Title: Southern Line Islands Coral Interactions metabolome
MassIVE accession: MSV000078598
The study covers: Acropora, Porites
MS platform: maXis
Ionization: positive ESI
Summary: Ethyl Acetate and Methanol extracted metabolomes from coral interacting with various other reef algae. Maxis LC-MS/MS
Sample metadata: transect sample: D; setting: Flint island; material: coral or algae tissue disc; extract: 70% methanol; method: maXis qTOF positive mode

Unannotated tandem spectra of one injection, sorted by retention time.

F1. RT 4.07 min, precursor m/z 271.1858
103.059=0.395; 114.914=0.281; 119.898=0.351; 121.062=0.298; 148.059=0.368; 169.085=0.430; 172.944=0.360; 179.083=0.430; 181.089=0.316; 181.939=0.351; 182.918=0.412; 183.907=0.430; 184.115=0.597; 185.119=1.000; 186.116=0.368; 187.130=0.377; 194.062=0.430; 194.917=0.421; 197.110=0.298; 198.131=0.623; 198.168=0.333; 210.107=0.290; 211.095=0.412; 224.064=0.290; 226.160=0.675; 230.119=0.360; 234.943=0.368; 235.913=0.333

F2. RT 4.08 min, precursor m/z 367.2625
130.053=0.119; 142.090=0.138; 157.140=0.192; 159.119=0.108; 171.034=0.135; 174.074=0.169; 178.083=0.119; 183.144=0.173; 185.115=1.000; 186.117=0.331; 187.122=0.123; 205.131=0.312; 206.136=0.146; 222.921=0.146; 224.967=0.188; 240.091=0.131; 244.083=0.123; 246.899=0.108; 247.046=0.123; 260.857=0.115; 283.864=0.138; 288.903=0.188; 300.195=0.150; 301.846=0.154; 305.891=0.146; 318.931=0.131; 319.215=0.119; 331.174=0.115

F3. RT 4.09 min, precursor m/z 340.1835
121.064=0.505; 164.926=0.319; 180.174=0.330; 210.061=0.527; 215.946=0.417; 225.110=0.352; 229.066=0.319; 231.122=0.417; 233.105=0.517; 237.162=0.374; 241.068=1.000; 251.915=0.374; 258.865=0.330; 259.185=0.494; 261.111=0.363; 271.157=0.505; 280.888=0.341; 285.728=0.439; 294.044=0.363; 294.935=0.517; 295.197=0.517; 306.877=0.450; 307.896=0.505; 315.044=0.374; 315.673=0.472; 317.156=0.406; 338.164=0.549; 338.209=0.374

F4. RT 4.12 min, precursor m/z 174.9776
88.983=0.306; 94.897=0.284; 101.987=0.224; 112.006=0.254; 115.968=0.336; 120.953=0.336; 121.091=0.194; 125.065=0.351; 138.952=0.313; 139.948=0.269; 140.957=0.306; 144.956=0.313; 150.952=0.239; 156.964=1.000; 165.018=0.269

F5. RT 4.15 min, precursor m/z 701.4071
120.077=0.922; 205.123=0.745; 295.113=0.804; 350.879=0.412; 360.265=0.392; 361.808=0.628; 430.844=1.000; 436.780=0.902; 484.421=0.882; 487.804=0.530; 488.516=0.902; 503.985=0.530; 528.841=0.353; 539.702=0.882; 548.728=0.667; 552.843=0.608; 563.229=0.608; 566.744=0.765; 569.742=0.628; 571.349=0.628; 589.778=0.608; 589.908=0.588; 590.034=0.471; 609.285=0.706; 627.687=0.588; 690.215=0.471; 698.964=0.490; 699.389=0.667

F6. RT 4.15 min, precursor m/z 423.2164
142.993=0.272; 176.919=0.297; 181.052=0.171; 198.109=0.310; 205.128=1.000; 206.153=0.190; 238.143=0.209; 239.050=0.190; 241.064=0.481; 243.204=0.266; 259.903=0.240; 267.912=0.228; 269.981=0.222; 295.192=0.266; 303.067=0.234; 306.912=0.184; 308.902=0.171; 320.393=0.177; 320.889=0.152; 322.828=0.209; 331.217=0.240; 332.849=0.266; 360.919=0.316; 362.115=0.165; 364.167=0.203; 381.179=0.190; 400.943=0.297; 419.815=0.215

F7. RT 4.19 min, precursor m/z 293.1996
58.928=0.171; 63.987=0.137; 160.135=0.157; 179.113=0.149; 184.115=0.160; 193.120=0.369; 194.085=0.657; 202.122=0.326; 209.219=0.149; 211.129=0.314; 212.097=1.000; 212.127=0.171; 220.139=0.140; 221.088=0.146; 230.107=0.780; 230.131=0.237; 231.108=0.240; 231.949=0.126; 239.105=0.226; 240.036=0.143; 248.118=0.194; 257.117=0.211; 259.076=0.180; 261.929=0.137; 265.153=0.131; 275.176=0.126; 277.111=0.123; 291.228=0.126

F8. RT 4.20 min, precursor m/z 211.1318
78.031=0.403; 96.996=0.571; 98.974=0.520; 101.950=0.428; 107.086=0.428; 110.976=0.480; 115.969=0.740; 129.022=0.520; 136.921=0.493; 139.006=0.520; 153.060=0.688; 156.978=0.571; 157.049=0.571; 162.068=0.532; 163.992=0.416; 171.070=0.506; 171.159=0.610; 175.066=0.935; 176.068=0.468; 176.977=0.493; 177.099=0.455; 186.970=0.545; 189.076=0.455; 191.950=0.403; 192.969=0.428; 193.121=0.390; 194.083=1.000; 207.092=0.520

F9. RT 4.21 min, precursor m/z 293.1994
109.064=0.275; 140.111=0.231; 144.030=0.214; 156.136=0.406; 158.139=0.220; 161.137=0.220; 169.056=0.220; 184.118=0.220; 193.127=0.280; 194.083=0.577; 196.086=0.319; 197.074=0.220; 201.129=0.214; 211.124=0.269; 212.096=1.000; 214.101=0.319; 215.128=0.247; 220.134=0.297; 228.206=0.335; 230.105=0.302; 231.934=0.231; 234.097=0.214; 236.081=0.247; 248.118=0.363; 252.933=0.242; 257.136=0.258; 268.929=0.264; 273.226=0.236

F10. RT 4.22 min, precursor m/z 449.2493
109.049=0.450; 120.079=0.410; 157.135=0.630; 168.079=0.380; 201.765=0.330; 240.096=1.000; 241.200=0.390; 258.098=0.710; 264.823=0.420; 265.144=0.620; 267.101=0.740; 267.160=0.380; 268.102=0.440; 276.111=0.560; 277.121=0.580; 279.163=0.430; 284.203=0.480; 285.116=0.740; 303.125=0.340; 331.862=0.470; 346.857=0.400; 349.222=0.500; 352.959=0.380; 356.934=0.420; 389.198=0.510; 406.020=0.500; 414.855=0.470; 447.279=0.390

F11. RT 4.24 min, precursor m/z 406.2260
102.065=0.278; 124.076=0.244; 142.092=0.317; 170.062=0.250; 173.133=0.189; 201.999=0.200; 205.131=0.178; 221.112=0.217; 222.111=0.239; 223.097=0.217; 223.127=0.272; 224.129=0.211; 245.079=0.278; 276.952=0.272; 285.073=0.228; 297.230=0.206; 322.838=0.183; 336.206=0.217; 340.173=0.194; 357.235=0.211; 361.108=0.272; 364.004=0.200; 366.206=0.267; 370.020=0.206; 402.778=0.183; 403.174=0.211; 403.210=0.206; 406.221=1.000

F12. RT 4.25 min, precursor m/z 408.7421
102.067=0.275; 129.106=0.203; 143.120=0.174; 221.011=0.198; 223.998=0.256; 263.940=0.193; 265.166=0.198; 285.120=0.188; 290.991=0.271; 308.812=0.203; 315.662=0.184; 319.379=0.232; 330.891=0.188; 336.914=0.217; 341.352=0.179; 342.236=0.193; 347.413=0.280; 355.150=0.193; 362.672=0.179; 371.323=0.217; 377.879=0.213; 383.670=0.203; 386.165=0.222; 392.882=0.275; 401.039=0.208; 406.216=1.000; 406.728=0.763; 407.215=0.237

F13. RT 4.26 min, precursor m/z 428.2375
133.084=0.064; 144.077=0.078; 145.085=0.081; 177.110=0.062; 193.082=0.067; 197.096=0.062; 220.116=0.067; 232.929=0.060; 259.099=0.060; 281.058=0.064; 288.896=0.062; 294.007=0.069; 305.867=0.062; 318.849=0.081; 340.805=0.074; 346.883=0.080; 366.149=0.065; 366.823=0.072; 382.856=0.090; 385.665=0.078; 387.022=0.062; 394.881=0.095; 399.848=0.067; 400.178=0.064; 406.233=0.080; 425.727=0.115; 425.770=0.080; 428.234=1.000

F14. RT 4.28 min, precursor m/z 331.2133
62.061=0.109; 69.072=0.177; 117.054=0.146; 132.083=0.136; 138.104=0.146; 154.957=0.136; 172.942=0.150; 175.013=0.102; 178.168=0.112; 201.044=0.078; 203.084=0.139; 205.132=0.119; 211.089=0.109; 241.181=0.136; 249.907=0.150; 251.938=0.170; 252.905=0.136; 255.937=0.156; 258.158=0.058; 272.880=0.190; 275.850=0.112; 283.972=0.126; 287.022=0.102; 292.878=0.167; 308.938=0.129; 313.876=0.092; 329.184=0.160; 331.210=1.000

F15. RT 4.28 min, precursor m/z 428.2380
102.065=0.561; 114.065=0.536; 133.084=1.000; 144.078=0.512; 151.040=0.451; 177.109=0.561; 186.132=0.622; 189.079=0.402; 237.919=0.536; 239.124=0.427; 245.179=0.439; 270.125=0.427; 311.328=0.500; 337.919=0.695; 341.971=0.439; 354.700=0.512; 363.867=0.475; 364.851=0.451; 366.865=0.695; 371.872=0.512; 373.874=0.549; 379.913=0.488; 381.043=0.439; 382.330=0.561; 390.664=0.500; 393.980=0.475; 402.843=0.463; 425.704=0.439

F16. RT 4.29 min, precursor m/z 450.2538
166.086=0.731; 177.120=0.628; 188.101=0.538; 205.129=0.538; 219.095=0.551; 254.878=0.590; 261.166=0.628; 263.125=0.590; 268.101=0.756; 269.142=0.500; 285.113=0.474; 291.120=0.974; 335.210=0.564; 362.191=0.564; 366.884=0.577; 389.010=0.462; 397.900=0.500; 404.930=0.756; 410.033=0.602; 412.289=0.654; 413.101=0.526; 413.895=0.526; 415.820=0.808; 417.832=0.641; 418.202=0.538; 420.084=0.628; 431.030=0.449; 448.290=1.000

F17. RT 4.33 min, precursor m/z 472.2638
124.077=0.102; 133.084=0.102; 133.096=0.107; 144.078=0.109; 177.114=0.091; 200.923=0.098; 210.124=0.128; 218.110=0.185; 220.007=0.098; 239.130=0.166; 254.132=0.091; 291.157=0.112; 291.232=0.093; 310.917=0.109; 321.849=0.102; 334.911=0.121; 336.859=0.093; 341.154=0.150; 353.041=0.112; 355.019=0.093; 361.173=0.098; 375.022=0.105; 411.844=0.114; 413.263=0.093; 432.861=0.102; 442.761=0.109; 469.249=0.112; 472.257=1.000

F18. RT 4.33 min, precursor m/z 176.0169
94.912=0.262; 106.997=0.344; 115.969=0.434; 120.933=0.287; 120.952=0.418; 128.988=0.361; 132.067=0.246; 133.933=0.295; 138.951=1.000; 156.962=0.418; 158.999=0.230

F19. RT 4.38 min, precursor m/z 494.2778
133.089=0.629; 175.097=0.500; 221.145=0.645; 222.876=0.500; 290.224=0.677; 293.181=0.694; 301.130=0.565; 311.173=0.548; 311.879=1.000; 321.131=0.500; 334.165=0.758; 358.014=0.500; 360.859=0.597; 362.899=0.597; 367.116=0.565; 377.175=0.580; 381.124=0.742; 385.844=0.500; 386.447=0.613; 386.877=0.677; 406.847=0.661; 415.370=0.548; 415.800=0.758; 436.360=0.629; 440.916=0.709; 459.048=0.500; 491.256=0.677; 492.258=0.597

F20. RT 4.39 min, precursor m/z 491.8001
100.112=0.630; 133.089=0.712; 177.113=0.479; 188.098=0.493; 201.118=0.466; 210.127=0.877; 211.092=0.493; 211.911=0.548; 224.165=0.740; 231.059=0.425; 284.173=0.589; 290.186=0.548; 296.249=0.493; 334.176=0.986; 352.776=0.548; 362.899=0.835; 373.043=0.493; 374.945=0.753; 389.854=0.507; 395.098=0.575; 399.911=0.644; 414.056=0.479; 416.681=0.835; 419.921=0.644; 430.852=0.452; 472.328=0.411; 476.768=0.603; 489.304=1.000

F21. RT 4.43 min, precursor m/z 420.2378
153.058=0.565; 234.945=0.362; 239.139=0.522; 260.864=0.681; 278.900=0.464; 288.071=0.275; 293.873=0.696; 293.904=0.667; 303.955=0.696; 305.856=0.304; 309.126=0.522; 315.698=0.840; 323.912=0.551; 337.075=0.580; 340.919=0.464; 342.162=0.608; 352.115=0.348; 358.929=0.739; 369.844=0.522; 372.851=0.551; 377.988=0.551; 381.284=0.478; 384.076=0.623; 402.898=0.797; 413.870=0.290; 414.818=1.000; 417.234=0.608; 418.251=0.420

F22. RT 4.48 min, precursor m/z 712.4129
129.107=0.615; 135.050=0.500; 195.106=0.354; 200.204=0.531; 205.126=0.552; 213.125=0.989; 214.127=0.417; 267.118=0.365; 353.205=0.406; 353.220=0.323; 360.188=0.646; 361.222=0.427; 365.178=0.385; 424.022=0.354; 451.274=0.312; 457.272=0.437; 472.298=0.437; 482.276=0.667; 497.017=0.344; 500.283=1.000; 500.339=0.469; 501.290=0.625; 502.302=0.323; 535.793=0.354; 548.863=0.417; 573.282=0.354; 597.335=0.385; 634.953=0.385

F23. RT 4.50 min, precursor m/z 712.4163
109.064=0.317; 194.831=0.217; 213.125=1.000; 231.137=0.283; 245.123=0.267; 353.213=0.200; 360.192=0.308; 450.285=0.225; 482.270=0.250; 483.273=0.183; 488.842=0.267; 492.960=0.242; 500.283=0.683; 500.889=0.183; 501.285=0.467; 501.322=0.367; 502.302=0.308; 506.777=0.183; 528.205=0.308; 552.179=0.392; 556.978=0.233; 563.763=0.317; 598.675=0.250; 598.802=0.217; 602.837=0.275; 617.813=0.258; 652.185=0.258; 712.409=0.825

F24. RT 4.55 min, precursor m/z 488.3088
137.026=0.565; 205.092=0.507; 206.130=0.565; 261.111=0.956; 288.136=0.478; 314.200=0.450; 322.892=0.696; 332.871=0.478; 338.373=0.681; 350.857=0.493; 352.862=0.551; 368.892=0.478; 370.894=0.565; 374.213=0.594; 374.814=0.667; 374.856=0.406; 396.821=0.493; 409.074=0.580; 410.827=0.435; 414.275=1.000; 415.788=0.551; 428.849=0.943; 438.529=0.493; 447.847=0.522; 467.290=0.580; 470.289=0.377; 486.289=0.522; 486.776=0.420

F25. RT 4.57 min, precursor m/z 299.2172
134.944=0.309; 149.070=0.324; 150.107=0.368; 158.097=0.302; 158.989=0.294; 166.163=0.294; 178.988=0.397; 180.905=0.302; 184.112=1.000; 185.120=0.882; 188.885=0.316; 196.117=0.397; 198.129=0.758; 203.103=0.324; 208.084=0.309; 209.155=0.375; 212.143=0.603; 212.930=0.633; 220.873=0.324; 224.124=0.316; 227.117=0.331; 229.064=0.309; 229.920=0.375; 254.189=0.802; 255.097=0.346; 256.202=0.353; 263.888=0.287; 282.191=0.338

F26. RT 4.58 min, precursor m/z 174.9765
87.036=0.342; 106.964=0.431; 116.937=0.244; 120.933=0.236; 124.006=0.211; 134.949=0.236; 138.957=0.846; 150.955=0.333; 152.949=0.423; 156.969=1.000; 158.959=0.366; 160.100=0.195; 174.973=0.821

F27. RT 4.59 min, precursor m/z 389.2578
136.079=0.133; 137.922=0.086; 149.019=0.115; 164.916=0.115; 165.110=0.130; 177.084=0.077; 189.052=0.104; 190.041=0.098; 205.134=0.311; 238.189=0.136; 241.126=0.112; 278.176=0.127; 279.149=0.089; 290.051=0.068; 290.899=0.104; 300.002=0.154; 313.907=0.148; 319.891=0.145; 321.292=0.098; 322.867=0.080; 333.853=0.118; 341.224=0.095; 354.884=0.098; 354.917=0.092; 373.686=0.104; 387.210=0.107; 387.245=0.086; 389.252=1.000

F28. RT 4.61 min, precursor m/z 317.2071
94.901=0.275; 101.947=0.367; 109.093=0.101; 110.112=0.275; 112.996=0.330; 148.903=0.459; 172.113=0.211; 172.945=0.422; 185.129=0.248; 186.127=0.266; 186.918=0.404; 198.956=0.395; 205.132=1.000; 214.157=0.257; 224.129=0.339; 225.105=0.486; 228.140=0.431; 259.096=0.284; 272.174=0.339

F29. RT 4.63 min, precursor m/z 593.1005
64.038=0.247; 127.101=0.273; 288.805=0.130; 335.210=0.175; 339.197=0.234; 374.952=0.175; 395.130=0.234; 430.340=0.273; 432.097=0.091; 437.388=0.221; 447.759=0.182; 449.268=0.266; 478.038=0.260; 493.513=0.299; 495.691=0.292; 502.824=0.123; 503.284=0.351; 525.272=0.130; 527.204=0.175; 530.352=0.286; 543.315=0.266; 546.674=0.240; 572.806=0.201; 587.016=0.182; 591.093=1.000; 591.147=0.123; 591.301=0.221; 591.389=0.149

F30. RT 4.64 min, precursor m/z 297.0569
98.000=0.903; 123.121=0.742; 131.005=0.645; 139.965=0.903; 140.923=0.806; 174.129=0.742; 174.984=0.871; 185.126=0.935; 186.953=0.645; 189.054=0.645; 195.151=0.726; 196.920=0.629; 204.121=0.822; 209.049=0.677; 212.920=0.742; 214.037=0.903; 220.060=1.000; 222.060=0.693; 228.928=0.710; 232.935=0.693; 235.106=0.951; 248.917=0.774; 248.958=0.726; 254.192=0.645; 260.915=0.661; 270.099=0.822; 278.172=0.661; 284.901=0.790

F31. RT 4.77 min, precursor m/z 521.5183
133.082=0.636; 186.119=0.746; 203.067=0.764; 235.134=0.527; 263.125=0.673; 361.865=0.527; 382.805=0.727; 385.852=0.800; 388.868=0.618; 394.928=0.691; 400.110=0.600; 406.229=0.927; 424.489=0.709; 430.674=0.782; 433.794=0.691; 440.857=0.527; 441.802=1.000; 445.139=0.837; 451.499=0.855; 467.156=0.782; 468.857=0.819; 480.466=0.764; 498.500=0.636; 499.011=0.782; 505.295=0.582; 507.265=0.545; 516.487=0.764; 519.266=0.727

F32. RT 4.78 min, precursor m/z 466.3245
145.101=0.164; 158.079=0.443; 159.118=0.193; 161.131=0.219; 163.152=0.243; 183.118=0.195; 199.149=0.268; 209.132=0.446; 211.148=0.525; 214.166=0.164; 224.125=0.183; 227.146=0.270; 227.179=0.210; 241.188=0.405; 249.162=0.181; 265.193=0.178; 277.195=0.173; 292.193=0.164; 293.225=0.154; 295.247=0.198; 309.262=0.159; 318.202=0.159; 319.239=0.369; 320.253=0.335; 337.254=0.559; 338.250=0.217; 412.285=1.000; 413.282=0.333

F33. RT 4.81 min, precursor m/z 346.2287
61.080=0.093; 73.074=0.082; 102.060=0.108; 116.074=0.145; 130.046=0.072; 158.120=0.108; 158.971=0.067; 169.098=0.064; 172.133=0.114; 174.077=0.466; 189.035=0.064; 200.002=0.093; 201.915=0.064; 213.124=0.074; 218.151=0.072; 221.062=0.064; 230.140=1.000; 230.178=0.090; 231.142=0.132; 233.014=0.075; 237.879=0.075; 241.874=0.091; 242.178=0.067; 248.873=0.096; 280.855=0.087; 286.199=0.258; 287.224=0.095; 292.858=0.069

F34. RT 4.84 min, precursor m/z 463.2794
137.093=0.047; 159.127=0.051; 198.111=0.052; 207.166=0.047; 239.192=0.050; 243.173=0.051; 258.030=0.051; 294.208=0.052; 302.174=0.051; 309.267=0.053; 319.235=0.119; 320.233=0.051; 329.868=0.053; 337.254=0.329; 338.255=0.072; 346.227=0.051; 355.267=0.054; 366.690=0.051; 370.229=0.060; 374.953=0.053; 388.190=0.058; 388.904=0.065; 394.268=0.048; 412.284=1.000; 413.284=0.178; 430.290=0.165; 460.231=0.055; 463.283=0.054

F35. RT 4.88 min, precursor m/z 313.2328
118.027=0.760; 146.978=0.520; 153.028=0.467; 154.019=0.600; 161.099=0.546; 185.119=0.840; 191.104=0.520; 196.111=0.440; 198.126=0.573; 199.138=0.507; 200.140=0.587; 203.053=0.507; 212.142=0.667; 219.107=0.613; 224.911=0.600; 234.954=0.546; 240.172=0.573; 242.894=0.693; 247.923=0.680; 256.112=0.827; 256.224=0.546; 260.938=0.493; 268.203=1.000; 271.160=0.533; 273.894=0.533; 294.910=0.493; 295.910=0.546; 306.901=0.587

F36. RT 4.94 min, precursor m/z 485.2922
157.057=0.204; 165.135=0.304; 180.078=0.260; 210.113=0.210; 261.111=0.199; 291.140=0.293; 297.161=0.276; 326.230=0.210; 336.720=0.276; 337.253=0.204; 338.259=0.304; 345.372=0.199; 347.161=0.232; 350.849=0.215; 356.824=0.215; 361.199=0.260; 369.343=0.326; 390.747=0.199; 391.707=0.221; 412.286=1.000; 413.332=0.337; 414.153=0.204; 417.420=0.249; 421.869=0.282; 428.861=0.227; 430.289=0.431; 483.029=0.227; 485.293=0.287

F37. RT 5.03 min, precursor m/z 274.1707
107.087=0.693; 135.050=0.489; 138.024=0.568; 169.092=0.477; 176.142=0.511; 200.024=0.557; 203.916=0.511; 204.958=0.500; 205.154=0.534; 211.106=0.591; 213.127=0.545; 221.930=0.659; 222.995=0.534; 235.131=1.000; 244.739=0.511; 253.146=0.580; 262.154=0.568; 271.206=0.591; 274.169=0.784

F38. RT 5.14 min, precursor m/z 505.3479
123.077=0.776; 133.080=0.552; 190.085=0.655; 200.238=0.586; 230.113=0.707; 237.106=0.724; 239.118=0.827; 266.169=0.569; 270.135=0.741; 270.188=0.655; 273.114=0.603; 285.100=0.672; 290.255=0.603; 292.184=0.552; 298.092=1.000; 331.033=0.741; 371.795=0.569; 390.342=0.534; 391.255=0.672; 400.358=0.965; 412.050=0.603; 431.353=0.569; 443.306=0.655; 460.538=0.569; 486.219=0.569; 490.247=0.620; 502.369=0.793; 503.342=0.810

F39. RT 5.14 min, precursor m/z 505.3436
158.964=0.559; 211.063=0.559; 237.122=0.794; 266.179=0.588; 281.128=0.809; 307.034=0.618; 318.032=0.618; 324.113=0.559; 325.171=0.530; 331.167=0.559; 348.877=0.500; 351.118=0.765; 360.900=0.853; 379.813=0.559; 388.166=0.515; 388.896=0.735; 394.968=0.780; 416.068=0.721; 421.387=0.691; 426.785=0.662; 435.205=0.823; 437.338=0.574; 459.373=0.588; 468.232=0.515; 468.680=0.677; 477.042=0.515; 486.253=1.000; 487.259=0.632

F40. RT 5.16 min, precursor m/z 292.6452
107.088=0.433; 146.108=0.456; 158.929=0.456; 160.133=1.000; 161.139=0.544; 168.051=0.400; 180.073=0.422; 181.087=0.544; 182.990=0.422; 187.117=0.456; 194.085=0.689; 205.094=0.567; 211.057=0.422; 216.903=0.533; 217.804=0.522; 223.150=0.522; 226.798=0.500; 230.929=0.567; 235.124=0.589; 240.096=0.456; 244.132=0.933; 253.133=0.500; 255.931=0.444; 271.885=0.411; 272.085=0.400; 290.146=0.411; 290.241=0.433

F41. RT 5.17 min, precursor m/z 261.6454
92.058=0.730; 97.969=0.667; 112.994=0.603; 113.984=0.730; 128.987=0.651; 136.926=0.746; 146.096=0.651; 152.067=0.730; 154.074=0.651; 154.898=0.714; 173.998=0.667; 174.929=0.635; 187.929=0.730; 197.997=0.968; 201.160=0.683; 211.905=0.841; 218.936=0.651; 221.921=0.651; 222.137=0.714; 226.073=0.635; 226.936=0.857; 233.078=0.746; 236.947=0.635; 244.133=0.683; 246.137=0.778; 253.013=0.873; 253.143=1.000; 259.164=0.730

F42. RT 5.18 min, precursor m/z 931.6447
188.095=0.293; 267.108=0.243; 337.269=0.322; 412.274=0.307; 413.267=0.279; 413.296=0.329; 430.297=1.000; 431.285=0.271; 431.302=0.193; 431.309=0.443; 432.287=0.464; 447.991=0.271; 448.312=0.514; 449.306=0.414; 450.313=0.271; 453.153=0.229; 462.163=0.229; 466.316=0.693; 467.318=0.786; 467.367=0.364; 468.319=0.236; 477.786=0.329; 658.800=0.307; 706.462=0.193; 709.120=0.271; 769.181=0.271; 829.148=0.257; 840.528=0.236

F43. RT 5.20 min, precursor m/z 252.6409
107.085=1.000; 115.945=0.659; 124.112=0.466; 131.994=0.500; 141.064=0.602; 144.975=0.545; 145.097=0.534; 150.068=0.716; 158.054=0.591; 158.082=0.591; 159.089=0.477; 159.129=0.557; 164.012=0.500; 175.949=0.545; 179.075=0.500; 180.070=0.477; 182.090=0.568; 184.180=0.500; 189.087=0.511; 201.115=0.602; 206.042=0.625; 212.154=0.557; 215.206=0.500; 216.935=0.773; 222.131=0.523; 241.073=0.557; 245.154=0.557

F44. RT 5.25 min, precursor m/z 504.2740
176.996=0.767; 189.044=0.567; 199.096=0.717; 226.121=0.750; 227.086=0.533; 250.052=0.683; 251.158=0.767; 279.123=0.600; 279.173=0.900; 301.231=0.633; 305.147=0.850; 336.016=0.533; 338.110=0.850; 339.946=0.667; 352.974=0.633; 372.110=0.667; 391.337=0.533; 401.797=0.783; 413.300=0.567; 414.814=0.717; 423.694=0.650; 430.287=0.683; 450.239=0.683; 486.246=1.000; 488.311=0.617; 494.416=0.550; 502.307=0.650; 502.490=0.550

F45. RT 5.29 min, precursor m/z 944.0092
251.174=0.740; 292.238=0.580; 400.995=0.560; 414.243=0.200; 642.746=0.640; 669.690=0.400; 693.712=0.700; 732.184=0.460; 733.149=1.000; 740.864=0.260; 746.661=0.760; 767.867=0.440; 788.303=0.760; 790.182=0.640; 822.770=0.240; 824.044=0.460; 826.657=0.560; 829.858=0.780; 860.302=0.340

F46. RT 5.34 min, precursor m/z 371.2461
92.895=0.288; 93.043=0.197; 94.024=0.187; 110.976=0.151; 128.963=0.182; 156.032=0.202; 179.142=0.187; 184.072=0.146; 185.099=0.207; 201.090=0.157; 209.110=0.136; 219.087=0.172; 223.007=0.136; 223.079=0.242; 225.161=0.177; 227.140=0.207; 227.827=0.151; 235.943=0.182; 237.097=0.217; 243.900=0.263; 253.184=0.096; 259.137=0.338; 263.064=0.182; 283.074=0.182; 300.043=0.131; 311.210=0.162; 329.194=0.348; 371.243=1.000

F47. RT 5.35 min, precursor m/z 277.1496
113.053=0.359; 115.958=0.267; 156.041=0.176; 158.999=0.313; 161.104=0.321; 165.033=0.336; 165.054=0.237; 167.103=0.443; 174.995=0.244; 177.025=0.420; 183.072=0.802; 184.064=0.328; 190.961=0.359; 191.019=0.214; 198.928=0.275; 201.081=0.214; 202.073=0.229; 203.113=0.137; 205.112=0.229; 221.121=0.275; 224.210=0.153; 230.920=0.168; 234.955=0.359; 235.738=0.183; 237.100=1.000; 248.999=0.389; 250.868=0.328; 256.118=0.183

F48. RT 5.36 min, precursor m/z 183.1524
98.960=0.380; 101.954=0.420; 110.095=0.400; 116.935=0.790; 117.056=0.370; 124.963=0.490; 134.941=1.000; 134.988=0.500; 135.066=0.110; 140.949=0.510; 140.970=0.130; 146.997=0.400; 148.966=0.330; 170.969=0.280

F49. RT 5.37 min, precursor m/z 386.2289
66.036=0.251; 84.994=0.204; 95.065=0.293; 133.100=0.305; 140.899=0.222; 141.993=0.204; 147.116=0.299; 147.996=0.329; 151.094=0.258; 165.087=0.216; 183.068=1.000; 185.145=0.216; 187.095=0.222; 201.073=0.275; 205.134=0.234; 219.086=0.263; 235.085=0.204; 257.215=0.216; 261.115=0.287; 269.916=0.305; 277.012=0.210; 279.069=0.258; 285.126=0.287; 297.161=0.240; 317.096=0.210; 366.891=0.228; 377.152=0.222; 386.228=0.228

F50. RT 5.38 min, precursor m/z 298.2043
94.032=0.455; 95.087=0.413; 107.075=0.405; 145.827=0.364; 149.099=0.355; 150.090=0.322; 152.094=0.347; 158.164=0.347; 158.906=0.347; 170.101=0.388; 173.033=0.306; 174.971=0.306; 186.918=0.421; 189.079=0.339; 191.884=0.339; 194.101=0.298; 201.082=0.570; 211.115=0.397; 217.120=0.380; 219.090=1.000; 224.911=0.388; 228.146=0.364; 229.109=0.388; 239.183=0.331; 244.133=0.355; 251.139=0.372; 261.121=0.455; 274.919=0.380

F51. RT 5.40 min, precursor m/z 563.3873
173.983=0.633; 223.126=0.716; 233.194=0.566; 237.158=0.666; 249.168=0.666; 274.889=0.666; 277.191=0.767; 282.314=0.767; 283.094=0.900; 291.113=0.517; 291.150=0.683; 293.174=0.450; 333.125=0.650; 335.086=0.700; 364.836=1.000; 367.918=0.650; 369.163=0.533; 378.429=0.617; 387.214=0.467; 402.136=0.666; 413.263=0.550; 436.784=0.600; 439.021=0.750; 456.472=0.966; 482.303=0.700; 483.843=0.650; 484.184=0.700; 555.622=0.933
